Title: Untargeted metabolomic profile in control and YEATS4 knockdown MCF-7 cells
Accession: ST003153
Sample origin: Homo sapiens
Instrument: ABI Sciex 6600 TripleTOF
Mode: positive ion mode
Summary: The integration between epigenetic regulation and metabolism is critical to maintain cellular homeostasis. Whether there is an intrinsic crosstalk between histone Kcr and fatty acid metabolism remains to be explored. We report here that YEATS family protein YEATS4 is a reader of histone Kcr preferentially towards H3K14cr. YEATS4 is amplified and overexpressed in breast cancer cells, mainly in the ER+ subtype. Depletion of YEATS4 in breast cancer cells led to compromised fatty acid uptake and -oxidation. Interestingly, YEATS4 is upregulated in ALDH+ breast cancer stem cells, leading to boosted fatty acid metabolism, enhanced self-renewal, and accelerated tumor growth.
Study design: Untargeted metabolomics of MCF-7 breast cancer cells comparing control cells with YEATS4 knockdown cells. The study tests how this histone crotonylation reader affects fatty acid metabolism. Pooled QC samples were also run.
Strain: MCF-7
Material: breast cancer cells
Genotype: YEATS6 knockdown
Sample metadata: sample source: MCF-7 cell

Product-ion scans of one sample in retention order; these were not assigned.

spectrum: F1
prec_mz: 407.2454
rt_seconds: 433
mz: [70.069,81.024,89.952,91.065,98.064,101.096,107.972,116.077,123.056,126.062,130.055,136.062,147.116,150.059,167.128,182.106,195.124,199.134,213.133,225.127,233.018,235.084,264.043,269.116,280.873,296.036,298.279,306.156,307.241,309.373,310.184,322.729,328.896,347.034,361.184,397.045]
intensity: [29.4,7.3,7.3,7.3,14.7,7.3,7.3,7.3,7.3,29.4,14.7,14.7,7.3,7.3,7.3,7.3,14.7,7.3,70.1,7.3,7.3,7.3,7.3,7.3,7.3,7.3,7.3,6.3,6.3,6.3,100.0,7.3,7.3,7.3,7.3,7.3]

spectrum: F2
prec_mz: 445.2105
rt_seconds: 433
mz: [70.068,89.067,92.075,96.118,102.007,110.054,112.053,126.062,136.067,141.111,148.065,149.014,152.048,153.837,167.128,169.103,177.087,181.034,184.080,185.048,199.106,201.102,205.079,209.098,211.129,219.106,223.095,227.107,259.113,260.136,276.164,277.122,283.037,298.153,341.033,445.215]
intensity: [75.0,25.0,25.0,25.0,25.0,25.0,100.0,50.0,100.0,50.0,50.0,25.0,25.0,25.0,25.0,50.0,25.0,25.0,25.0,25.0,25.0,75.0,50.0,50.0,25.0,25.0,50.0,50.0,50.0,25.0,25.0,25.0,50.0,75.0,50.0,50.0]

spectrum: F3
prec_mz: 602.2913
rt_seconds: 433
mz: [59.943,64.944,70.066,83.084,97.033,112.053,180.075,199.116,209.971,213.098,223.082,227.112,229.119,240.882,256.090,259.106,261.039,262.231,298.104,317.178,325.063,326.192,356.143,372.988,374.170,390.050,393.121,407.253,408.241,415.221,423.027,442.763,445.206,455.228,489.198,584.200]
intensity: [7.8,7.8,7.8,7.8,7.8,7.8,7.8,7.8,7.8,7.8,7.8,39.0,7.8,7.8,7.8,7.8,7.8,7.8,15.6,7.8,23.4,7.8,7.8,7.8,100.0,7.8,7.8,7.8,15.6,7.8,15.6,7.8,7.8,15.6,23.4,15.6]

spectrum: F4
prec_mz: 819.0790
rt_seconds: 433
mz: [135.939,189.121,207.257,261.062,266.272,295.813,298.993,330.087,350.198,354.930,374.173,396.984,408.422,448.513,489.220,517.126,518.104,557.829,559.031,602.290,615.346,633.844,657.015,688.784,688.902,694.750,696.133,721.084,740.383,744.419,752.709,779.023,782.931,783.037,801.088,819.072]
intensity: [4.7,4.7,4.7,4.7,4.7,4.7,4.7,4.7,4.7,4.7,9.5,9.5,4.7,4.7,4.7,4.7,4.7,4.7,100.0,4.7,4.7,4.7,4.7,4.7,9.5,4.7,4.7,9.5,4.7,4.7,4.7,4.7,4.7,4.7,4.7,14.2]

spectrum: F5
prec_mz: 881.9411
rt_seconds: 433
mz: [70.064,86.103,115.088,191.976,226.130,227.105,229.134,239.135,272.175,273.171,298.111,298.998,344.157,353.179,354.175,371.175,375.204,389.188,428.211,431.200,453.311,459.993,470.247,471.238,488.263,497.294,559.035,568.327,583.293,619.921,622.050,657.278,699.370,818.911,819.410,859.024]
intensity: [24.0,48.0,24.0,12.0,48.0,12.0,12.0,12.0,74.3,24.0,12.0,24.0,12.0,12.0,12.0,24.0,24.0,12.0,12.0,12.0,12.0,12.0,76.9,24.0,24.0,36.0,36.0,36.0,24.0,12.0,100.0,12.0,24.0,24.0,36.0,24.0]

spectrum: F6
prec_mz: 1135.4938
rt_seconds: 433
mz: [169.100,204.064,220.982,226.119,272.175,273.182,326.293,345.049,356.865,372.174,389.179,470.241,471.235,488.244,497.275,498.295,559.902,568.354,569.336,580.839,620.120,622.054,745.578,812.449,823.538,843.476,879.193,882.096,885.417,913.444,931.950,1017.906,1031.420,1078.954,1102.970,1119.649]
intensity: [50.0,25.0,25.0,25.0,75.0,50.0,25.0,25.0,25.0,50.0,25.0,100.0,50.0,50.0,25.0,50.0,25.0,25.0,25.0,25.0,25.0,50.0,25.0,25.0,25.0,25.0,25.0,25.0,25.0,25.0,50.0,25.0,50.0,50.0,50.0,50.0]

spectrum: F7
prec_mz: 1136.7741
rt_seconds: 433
mz: [272.173,273.773,283.931,324.028,327.132,409.471,410.359,420.920,424.065,470.250,471.247,488.229,497.288,498.313,499.305,530.564,568.351,569.346,590.330,747.232,788.588,811.179,812.425,834.967,887.467,893.901,928.461,962.242,976.010,1049.889,1065.227,1134.336,1134.487,1134.625,1134.776,1136.780]
intensity: [80.0,20.0,20.0,20.0,20.0,20.0,20.0,20.0,20.0,40.0,60.0,40.0,100.0,40.0,20.0,20.0,60.0,80.0,20.0,20.0,20.0,20.0,20.0,20.0,20.0,20.0,20.0,20.0,20.0,20.0,20.0,60.0,40.0,40.0,40.0,80.0]

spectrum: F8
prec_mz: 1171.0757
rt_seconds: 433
mz: [226.100,272.170,273.175,346.055,375.430,488.244,489.201,497.288,498.307,554.667,568.334,569.343,573.236,577.578,808.372,860.937,871.496,887.945,911.101,927.498,978.624,1008.806,1029.245,1061.213,1064.911,1131.351,1131.786,1134.232,1134.359,1134.530,1135.055,1136.770,1136.926,1137.059,1137.211,1168.479]
intensity: [20.0,80.0,20.0,20.0,20.0,40.0,20.0,20.0,20.0,20.0,60.0,40.0,20.0,20.0,20.0,20.0,20.0,20.0,40.0,20.0,20.0,20.0,20.0,20.0,20.0,40.0,40.0,40.0,60.0,60.0,40.0,100.0,40.0,40.0,80.0,40.0]

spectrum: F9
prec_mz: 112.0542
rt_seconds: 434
mz: [41.024,42.035,43.030,44.068,46.978,52.022,52.904,54.037,55.061,56.050,57.907,62.060,63.910,65.990,67.031,68.013,69.045,70.076,71.028,80.897,81.068,82.049,83.059,84.999,88.923,89.033,92.079,94.044,95.025,96.041,97.087,99.104,99.984,102.024,104.921,112.053]
intensity: [6.6,13.1,13.1,5.6,5.6,13.1,5.6,5.6,5.6,5.6,5.6,5.6,5.6,5.6,6.6,19.7,13.1,5.6,13.1,5.6,5.6,6.6,13.1,5.6,5.6,5.6,5.6,26.3,100.0,5.6,5.6,5.6,5.6,5.6,5.6,13.1]

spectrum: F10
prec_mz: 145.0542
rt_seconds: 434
mz: [56.048,62.931,86.062,103.956,119.015,131.964]
intensity: [5.3,100.0,5.3,23.1,5.3,13.2]

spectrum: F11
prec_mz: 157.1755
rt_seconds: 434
mz: [56.051,57.054,58.065,62.930,66.035,67.036,68.052,69.035,81.049,82.054,83.057,84.066,93.049,94.052,96.069,98.986,110.075,111.078,140.145]
intensity: [10.7,5.4,34.4,5.4,5.4,5.4,8.0,5.4,5.4,27.6,37.4,58.1,10.7,57.5,10.7,13.4,26.6,100.0,5.4]

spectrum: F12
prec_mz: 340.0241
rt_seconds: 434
mz: [73.083,80.050,84.046,85.045,95.027,97.031,98.983,106.033,107.995,109.085,110.081,112.053,113.043,123.058,127.051,129.068,130.052,131.046,136.066,136.936,137.064,154.944,155.087,156.094,171.068,181.068,182.070,193.033,196.958,199.074,201.014,211.057,216.037,217.088,220.963,262.950]
intensity: [4.8,4.8,7.2,7.2,4.8,12.0,4.8,4.8,4.8,4.8,4.8,100.0,4.8,72.5,4.8,4.8,12.0,15.8,86.8,50.1,4.8,4.8,9.6,7.2,7.2,12.0,9.6,4.8,41.2,4.8,4.8,4.8,4.8,4.8,4.8,7.2]

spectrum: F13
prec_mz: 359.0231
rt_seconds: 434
mz: [46.064,70.069,72.082,84.088,97.028,98.986,102.055,110.974,123.059,128.991,129.108,130.056,133.048,136.062,136.934,147.119,153.086,156.085,165.106,166.061,175.128,182.064,185.101,189.061,194.892,196.954,207.791,209.134,226.123,238.063,240.112,244.180,245.118,255.160,262.153,342.108]
intensity: [33.3,100.0,66.7,33.3,33.3,66.7,33.3,33.3,66.7,33.3,100.0,33.3,33.3,66.7,66.7,33.3,33.3,33.3,33.3,33.3,66.7,33.3,33.3,33.3,33.3,100.0,33.3,33.3,33.3,33.3,33.3,66.7,33.3,33.3,33.3,66.7]

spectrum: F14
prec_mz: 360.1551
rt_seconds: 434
mz: [70.066,85.029,136.937,145.055,148.063,181.100,185.103,203.072,209.100,213.096,228.057,263.096]
intensity: [100.0,3.1,3.1,3.1,4.7,3.1,9.2,4.7,3.1,6.2,4.7,6.2]

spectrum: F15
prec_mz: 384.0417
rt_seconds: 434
mz: [59.051,70.067,76.997,86.099,97.034,98.940,112.056,117.091,123.058,136.064,152.036,158.956,172.018,180.969,185.097,188.096,199.086,216.093,221.084,234.105,236.967,239.116,241.726,242.032,243.197,245.120,246.154,246.988,248.977,249.086,252.089,254.985,270.011,321.087,324.116,332.950]
intensity: [7.5,15.1,7.5,7.5,22.6,7.5,100.0,7.5,22.6,37.7,7.5,7.5,30.2,7.5,7.5,15.1,7.5,7.5,6.5,15.1,7.5,6.5,6.5,6.5,6.5,6.5,6.5,6.5,6.5,6.5,15.1,15.1,22.6,7.5,7.5,7.5]

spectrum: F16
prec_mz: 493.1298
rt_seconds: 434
mz: [70.066,72.082,112.052,170.064,324.081,356.713]
intensity: [4.8,13.8,34.5,100.0,4.8,4.8]

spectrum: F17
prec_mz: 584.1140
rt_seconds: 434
mz: [97.034,112.052,170.066,177.036,323.065,324.071,405.015,421.112,422.016,567.302]
intensity: [7.5,100.0,7.5,3.7,3.7,51.3,3.7,3.7,3.7,3.7]

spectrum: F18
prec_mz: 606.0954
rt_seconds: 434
mz: [60.062,112.049,128.143,237.972,284.111,304.993,310.016,311.378,320.350,324.071,328.027,344.066,346.057,347.010,361.972,383.205,394.001,426.006,444.020,466.250,467.954,469.083,470.109,470.487,471.054,473.568,474.758,477.070,492.283,508.073,532.125,545.146,584.298,588.078,589.132,597.429]
intensity: [4.1,12.3,4.1,4.1,4.1,4.1,4.1,4.1,4.1,8.2,4.1,8.2,100.0,4.1,4.1,4.1,4.1,4.1,16.4,4.1,3.5,3.5,3.5,3.5,3.5,3.5,3.5,8.2,8.2,4.1,8.2,4.1,4.1,4.1,4.1,4.1]

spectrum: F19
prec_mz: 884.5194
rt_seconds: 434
mz: [86.103,115.089,155.089,159.121,183.084,213.133,226.125,284.083,302.109,308.859,335.805,346.063,383.200,439.171,440.329,470.097,470.243,496.285,496.783,554.207,560.990,585.334,588.092,606.145,606.352,610.530,620.326,665.159,699.358,728.947,809.906,813.999,816.294,860.454,866.351,884.526]
intensity: [20.0,20.0,20.0,20.0,20.0,20.0,40.0,20.0,20.0,20.0,20.0,40.0,20.0,20.0,20.0,20.0,20.0,20.0,20.0,20.0,20.0,20.0,40.0,20.0,20.0,20.0,20.0,20.0,20.0,20.0,20.0,20.0,20.0,20.0,20.0,100.0]

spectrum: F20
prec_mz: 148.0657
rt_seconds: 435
mz: [41.043,43.056,44.014,46.998,56.052,57.051,59.043,59.997,61.021,62.010,63.091,63.949,64.076,64.934,67.072,68.967,69.994,74.009,76.910,80.017,84.048,85.050,88.016,92.059,96.021,102.053,105.963,106.914,107.086,109.064,111.961,114.027,119.116,123.836,131.031,133.949]
intensity: [3.6,3.1,3.6,3.6,18.1,3.1,3.1,3.1,3.1,3.1,3.1,3.1,3.1,3.6,3.1,3.1,3.1,7.2,3.1,3.1,100.0,39.9,3.6,3.6,3.1,3.6,3.1,3.6,3.1,3.1,3.1,3.1,3.1,3.1,3.6,3.6]

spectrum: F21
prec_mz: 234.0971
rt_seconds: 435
mz: [56.050,80.050,83.039,84.047,123.060]
intensity: [8.3,4.9,3.2,11.3,100.0]

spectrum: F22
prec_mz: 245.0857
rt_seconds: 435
mz: [56.050,57.034,70.067,80.050,83.036,84.047,98.990,106.036,112.056,114.041,123.058,134.047,142.035,183.063,184.074]
intensity: [8.3,5.6,8.3,11.1,11.1,11.1,5.6,5.6,5.6,5.6,100.0,5.6,25.9,5.6,5.6]

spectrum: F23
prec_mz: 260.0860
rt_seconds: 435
mz: [61.016,72.083,72.968,73.993,76.044,81.064,82.031,83.050,84.050,85.038,87.101,97.030,98.976,103.044,104.108,106.112,109.026,111.083,112.039,116.073,127.050,129.842,135.067,140.007,141.822,142.035,152.042,157.049,163.079,168.076,173.098,177.029,178.090,184.080,186.053,197.136]
intensity: [7.8,7.8,7.8,7.8,7.8,7.8,7.8,7.8,7.8,15.5,7.8,7.8,100.0,7.8,23.3,7.8,15.5,7.8,7.8,7.8,7.8,7.8,7.8,7.8,7.8,7.8,7.8,7.8,7.8,7.8,15.5,7.8,7.8,7.8,7.8,7.8]

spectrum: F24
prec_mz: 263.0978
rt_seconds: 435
mz: [41.039,43.020,46.031,56.050,58.069,60.081,70.029,74.024,84.046,85.086,87.101,88.041,89.071,99.013,99.896,100.982,102.058,116.037,129.058,130.050,134.047,136.051,139.054,141.068,147.063,148.062,155.086,158.095,175.011,181.072,182.053,184.969,185.976,200.033,203.078,207.121]
intensity: [3.1,3.1,3.1,6.2,3.1,12.4,9.3,17.5,100.0,15.5,6.2,31.6,3.1,6.2,3.1,3.1,27.8,17.0,3.1,9.3,29.5,6.2,9.3,3.1,3.1,9.3,3.1,3.1,3.1,6.2,6.2,9.3,6.2,3.1,3.1,3.1]

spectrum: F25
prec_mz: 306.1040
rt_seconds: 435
mz: [43.019,46.065,70.032,74.006,76.042,83.062,84.046,85.042,86.009,88.040,92.020,98.988,102.053,112.042,130.052,131.049,136.041,140.022,148.063,153.073,157.068,159.042,160.009,164.041,169.070,177.038,179.048,181.070,182.053,185.061,186.030,197.063,199.076,203.076,217.092,228.066]
intensity: [3.3,5.0,14.9,5.0,5.0,3.3,86.7,6.6,3.3,63.2,5.0,3.3,50.7,3.3,100.0,43.7,10.7,6.6,60.2,5.0,5.0,8.3,5.0,12.7,5.0,10.9,8.3,6.6,5.0,27.8,6.6,8.3,5.0,11.5,5.0,5.0]

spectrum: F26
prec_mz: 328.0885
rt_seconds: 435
mz: [60.049,70.029,72.086,97.029,98.988,110.078,128.007,130.055,131.052,132.068,138.055,140.110,148.062,149.086,152.035,156.036,157.035,159.049,164.041,166.049,170.057,177.036,181.030,182.000,183.126,184.141,185.071,190.127,196.078,199.039,208.144,264.130,285.076,311.061,311.163,328.086]
intensity: [11.0,33.1,11.0,22.0,33.1,22.0,11.0,22.0,33.1,11.0,11.0,11.0,22.0,11.0,22.0,33.1,11.0,22.0,22.0,11.0,22.0,11.0,11.0,11.0,11.0,22.0,22.0,11.0,22.0,100.0,22.0,22.0,44.1,22.0,22.0,44.1]

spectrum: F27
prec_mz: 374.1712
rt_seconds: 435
mz: [70.066,84.045,102.059,130.052,148.065,155.086,167.088,199.112,227.116,241.089,245.123,259.102,277.129]
intensity: [100.0,5.7,3.8,7.6,5.7,3.8,3.8,38.3,12.5,9.5,5.7,17.3,5.7]

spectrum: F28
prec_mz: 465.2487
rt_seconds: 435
mz: [70.067,84.051,118.092,126.058,138.056,170.068,199.072,227.107,244.105,245.136,247.048,259.104,262.156,277.115,303.058,310.142,321.017,327.854,328.121,329.028,333.176,333.774,334.116,338.968,342.041,342.254,343.032,344.212,345.151,345.911,362.039,363.753,369.096,447.171,454.662,465.253]
intensity: [14.1,7.0,14.1,7.0,7.0,7.0,7.0,14.1,7.0,7.0,7.0,7.0,41.6,7.0,7.0,7.0,7.0,6.0,6.0,6.0,6.0,7.0,7.0,6.0,7.0,6.0,6.0,6.0,6.0,7.0,7.0,7.0,7.0,7.0,7.0,100.0]

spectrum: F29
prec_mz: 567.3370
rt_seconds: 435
mz: [70.068,129.111,177.047,195.122,213.135,244.151,258.157,310.192,323.232,337.198,355.213,363.083,421.116,434.261,438.103,438.285,470.268,549.318,550.155,567.343]
intensity: [5.4,5.4,5.4,8.1,8.1,5.4,5.4,100.0,5.4,13.6,16.7,5.4,5.4,5.4,5.4,5.4,5.4,5.4,5.4,73.8]

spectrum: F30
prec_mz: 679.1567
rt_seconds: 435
mz: [74.061,120.071,123.060,136.067,203.108,213.125,215.088,221.124,227.078,228.066,232.075,234.088,235.078,250.105,288.127,310.187,313.117,316.131,317.133,332.077,348.082,387.166,388.174,389.171,428.060,468.232,486.243,487.242,500.072,539.089,540.079,557.119,567.329,661.146,662.130,679.166]
intensity: [13.7,13.7,13.7,34.3,20.6,6.9,6.9,20.6,13.7,6.9,6.9,6.9,13.7,13.7,13.7,34.3,6.9,39.7,20.6,13.7,100.0,53.3,34.3,13.7,98.9,13.7,20.6,34.3,83.5,43.3,53.1,13.7,34.3,13.7,57.5,13.7]

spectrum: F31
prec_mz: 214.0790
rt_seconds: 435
mz: [50.071,60.082,70.063,72.086,81.054,84.083,97.096,108.055,121.972,129.165,130.047,133.853,134.078,134.876,139.123,141.969,144.080,146.954,148.911,150.850,153.121,155.995,156.922,157.147,158.049,161.116,164.830,166.070,166.190,168.107,168.855,169.196,170.051,179.112,181.107,195.898]
intensity: [85.7,100.0,100.0,100.0,100.0,100.0,85.7,100.0,100.0,85.7,85.7,85.7,85.7,85.7,85.7,85.7,85.7,85.7,85.7,85.7,85.7,85.7,85.7,85.7,85.7,85.7,85.7,85.7,85.7,85.7,85.7,85.7,100.0,85.7,85.7,100.0]

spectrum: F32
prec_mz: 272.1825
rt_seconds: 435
mz: [60.057,68.052,70.066,71.051,72.082,75.031,79.055,85.082,87.048,95.064,97.080,98.063,108.067,109.070,110.066,111.958,112.091,115.092,116.076,124.059,124.997,128.077,130.103,136.067,140.083,143.083,150.979,153.073,157.119,158.089,175.124,196.105,197.057,213.124,254.140,255.156]
intensity: [11.3,3.8,100.0,7.6,15.1,11.3,3.8,3.8,3.8,3.8,3.8,11.3,3.8,3.8,3.8,3.8,18.9,3.8,18.9,3.8,3.8,3.8,7.6,3.8,3.8,3.8,3.8,23.0,11.3,15.1,32.2,7.6,7.6,7.6,7.6,7.6]

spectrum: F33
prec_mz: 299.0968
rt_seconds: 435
mz: [67.017,70.068,71.944,86.099,97.071,109.914,124.986,136.062,136.937,137.053,152.035,166.054,170.046,175.093,178.025,195.101,196.962,198.890,199.157,202.221,202.827,204.038,204.217,206.186,208.854,212.891,217.107,217.227,217.826,219.216,240.088,253.101,254.070,255.153,281.087,282.066]
intensity: [17.1,40.0,17.1,20.0,20.0,40.0,20.0,20.0,100.0,20.0,40.0,20.0,20.0,20.0,20.0,20.0,20.0,17.1,17.1,17.1,20.0,17.1,17.1,17.1,17.1,17.1,17.1,17.1,17.1,17.1,20.0,20.0,40.0,20.0,40.0,20.0]

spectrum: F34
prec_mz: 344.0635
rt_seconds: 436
mz: [45.035,60.057,72.084,73.078,84.043,88.044,89.059,97.037,98.987,109.083,120.999,123.058,136.062,136.934,140.930,144.068,174.998,175.124,178.088,182.098,190.024,200.914,215.018,221.061,228.082,243.037,248.093,253.097,255.088,266.983,268.715,280.141,281.097,308.103,327.086,327.856]
intensity: [34.2,11.4,34.2,11.4,11.4,34.2,11.4,11.4,100.0,11.4,11.4,22.8,22.8,11.4,11.4,11.4,11.4,22.8,11.4,11.4,11.4,11.4,11.4,11.4,11.4,11.4,9.8,11.4,11.4,11.4,11.4,11.4,11.4,11.4,34.2,11.4]

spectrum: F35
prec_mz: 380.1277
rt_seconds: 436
mz: [56.053,69.014,72.082,74.061,76.014,102.059,109.023,114.056,116.076,120.069,126.058,130.056,136.069,142.031,148.048,149.048,156.071,174.151,187.078,211.114,225.114,233.093,251.082,258.755,259.147,261.935,262.308,263.244,263.771,264.025,264.152,268.107,281.007,290.696,295.980,350.671]
intensity: [33.3,33.3,33.3,66.7,33.3,66.7,33.3,33.3,33.3,66.7,66.7,33.3,100.0,33.3,66.7,33.3,33.3,33.3,33.3,33.3,33.3,100.0,33.3,28.6,28.6,28.6,28.6,28.6,28.6,28.6,28.6,28.6,33.3,33.3,33.3,33.3]

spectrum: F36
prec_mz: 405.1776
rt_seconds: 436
mz: [70.064,84.051,97.030,101.069,102.052,109.048,113.036,129.100,136.067,147.081,148.051,167.091,168.056,195.089,209.075,212.108,213.044,230.097,233.059,240.114,241.084,256.003,258.103,259.099,281.913,293.350,299.691,300.158,307.135,308.101,310.199,324.137,369.155,370.154,387.177,388.212]
intensity: [33.3,66.7,100.0,33.3,33.3,33.3,33.3,33.3,33.3,66.7,33.3,33.3,33.3,66.7,33.3,66.7,33.3,33.3,33.3,66.7,33.3,33.3,33.3,33.3,33.3,28.6,28.6,28.6,33.3,33.3,33.3,33.3,66.7,33.3,33.3,33.3]

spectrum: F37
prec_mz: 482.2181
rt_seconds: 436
mz: [75.046,84.052,117.077,126.055,133.063,145.043,179.050,182.087,186.087,186.841,204.094,235.125,258.069,296.113,297.132,298.738,318.138,336.138,342.079,346.772,352.131,352.677,354.400,357.027,362.028,363.345,364.050,366.228,384.188,387.155,393.257,417.360,422.019,464.201,466.017,466.994]
intensity: [50.0,50.0,25.0,100.0,100.0,25.0,25.0,25.0,25.0,25.0,75.0,25.0,25.0,21.4,21.4,21.4,25.0,25.0,21.4,25.0,21.4,21.4,21.4,21.4,25.0,21.4,21.4,21.4,25.0,25.0,25.0,25.0,25.0,25.0,25.0,25.0]

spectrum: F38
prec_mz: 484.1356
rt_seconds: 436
mz: [110.075,130.034,133.068,134.029,177.040,182.092,209.027,211.025,220.241,223.082,231.055,235.030,244.134,272.145,309.971,310.211,310.778,323.161,338.153,346.071,355.088,356.851,357.672,357.781,360.191,360.789,361.347,369.236,385.015,387.067,400.109,409.095,424.025,435.148,467.234,482.142]
intensity: [66.7,33.3,33.3,33.3,66.7,66.7,33.3,66.7,33.3,100.0,66.7,66.7,33.3,33.3,28.6,28.6,28.6,33.3,33.3,66.7,100.0,28.6,28.6,28.6,28.6,28.6,33.3,33.3,33.3,33.3,33.3,33.3,33.3,33.3,33.3,33.3]

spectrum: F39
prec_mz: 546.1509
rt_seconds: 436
mz: [60.047,70.066,86.102,89.062,108.058,112.052,117.085,129.114,136.064,141.101,169.099,170.058,185.097,202.839,204.086,223.080,226.083,238.126,244.927,245.068,246.103,264.116,286.050,324.078,326.926,345.229,346.227,362.336,380.382,396.119,398.301,403.899,423.189,484.296,528.116,546.154]
intensity: [10.1,20.3,10.1,10.1,10.1,100.0,10.1,10.1,20.3,10.1,10.1,10.1,10.1,10.1,10.1,10.1,10.1,10.1,20.3,10.1,20.3,10.1,10.1,30.4,10.1,10.1,10.1,10.1,10.1,10.1,10.1,10.1,10.1,20.3,20.3,20.3]

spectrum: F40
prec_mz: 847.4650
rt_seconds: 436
mz: [74.035,112.055,132.177,136.067,195.201,266.208,271.102,284.012,329.189,331.917,380.234,387.971,393.232,396.138,406.924,416.938,425.800,460.147,482.241,517.052,518.750,538.205,546.272,574.175,587.032,588.924,597.880,621.556,633.586,772.247,792.167,793.437,811.683,827.434,844.860,847.472]
intensity: [0.6,0.6,0.6,0.6,0.6,0.6,0.6,0.6,0.6,0.6,0.6,0.6,0.6,0.6,0.6,0.6,0.6,0.6,0.6,0.6,0.6,0.6,1.2,0.6,1.2,0.6,0.6,0.6,0.6,0.6,0.6,0.6,0.6,0.6,1.8,100.0]
